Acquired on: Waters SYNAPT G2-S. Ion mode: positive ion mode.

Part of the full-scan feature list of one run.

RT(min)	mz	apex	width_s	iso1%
14.25	503.108	6.2e2	16	-
14.25	282.051	5.8e2	17	-
14.27	342.019	4.7e2	24	-
14.29	503.102	4.7e2	21	50
14.31	570.596	1.2e3	27	49
14.33	537.484	3.2e2	6	-
14.34	326.965	6.2e2	38	-
14.34	221.085	4.0e2	35	-
14.34	834.744	3.9e2	9	-
14.34	268.978	3.9e2	35	-
14.36	266.999	5.2e2	46	-
14.36	794.722	5.0e2	11	-
14.36	815.651	4.3e2	18	66
14.36	388.388	3.2e2	4	-
14.36	768.703	3.2e2	15	-
14.38	803.647	3.8e2	18	46
14.38	782.721	3.6e2	12	60
14.38	806.720	3.6e2	12	-
14.39	836.765	5.2e2	15	52
14.39	516.545	5.0e2	14	-
14.41	841.670	3.7e2	8	-
14.43	416.036	5.3e2	13	-
14.43	665.581	4.2e2	19	25
14.45	843.679	6.9e2	19	-
14.45	763.214	6.2e2	11	-
14.45	820.734	5.1e2	18	-
14.45	430.091	3.7e2	6	-
14.45	422.469	3.3e2	7	-
14.46	817.669	5.5e2	4	40
14.46	207.032	5.2e2	40	-
14.46	822.762	4.3e2	6	-
14.46	808.732	4.3e2	16	-
14.46	843.691	4.1e2	14	-
14.46	782.714	3.8e2	12	-
14.46	824.755	3.5e2	14	-
14.48	415.036	9.3e2	112	-
14.48	796.735	6.4e2	18	64
14.50	810.754	5.9e2	21	51
14.50	834.753	5.0e2	15	41
14.50	831.681	4.4e2	21	-
14.50	849.766	3.5e2	12	-
14.51	822.751	6.1e2	18	75
14.51	538.162	6.0e2	15	-
14.51	614.185	4.6e2	8	-
14.54	808.741	6.1e2	13	-
14.54	551.502	4.1e2	19	-
14.54	823.765	3.3e2	11	-
14.56	824.767	5.5e2	19	81
14.58	209.154	3.4e2	15	-
14.59	522.596	1.4e3	22	37
14.59	848.768	6.1e2	19	51
14.59	763.224	4.6e2	12	-
14.59	706.135	4.1e2	10	-
14.61	614.179	6.8e2	16	-
14.61	822.752	5.7e2	7	-
14.63	845.705	4.4e2	10	-
14.63	839.787	3.3e2	10	-
14.65	848.776	5.4e2	6	-
14.66	401.213	4.0e2	7	-
14.66	824.776	3.9e2	7	-
14.66	836.770	3.4e2	11	-
14.68	552.634	9.8e2	44	-
14.68	781.153	3.8e2	22	-
14.68	181.170	3.5e2	8	-
14.75	209.153	4.7e2	9	-
14.77	528.515	3.8e2	12	-
14.81	326.967	4.3e2	14	-
14.83	539.164	3.8e2	18	-
14.86	400.984	3.3e2	9	-
14.90	503.108	4.8e2	26	-
14.95	283.047	3.4e2	9	-
14.97	705.127	4.2e2	16	-
14.98	429.092	3.4e2	6	-
14.98	665.579	3.3e2	15	-
15.00	368.424	4.0e2	12	-
15.02	763.215	5.8e2	19	-
15.03	363.372	3.9e2	38	-
15.03	297.147	3.8e2	12	-
15.03	357.070	3.8e2	14	-
15.03	614.192	3.2e2	11	-
15.05	779.154	4.8e2	20	-
15.10	799.245	5.9e2	36	73
15.10	342.019	4.5e2	12	-
15.11	430.089	3.6e2	4	-
15.13	488.507	3.4e2	20	-
15.15	423.199	8.8e2	88	-
15.15	418.242	4.1e2	6	-
15.18	552.638	4.5e2	17	-
15.18	781.158	3.6e2	5	-
15.20	689.197	5.8e2	31	28
15.20	150.113	3.8e2	45	-
15.22	401.215	5.0e2	18	-
15.22	528.512	4.4e2	9	-
15.22	578.659	3.4e2	7	-
15.25	209.173	3.3e2	18	-
15.27	503.105	6.3e2	46	-
15.29	282.049	4.0e2	5	-
15.29	500.482	3.8e2	10	-
15.29	283.049	3.3e2	13	-
15.30	335.342	4.3e2	30	-
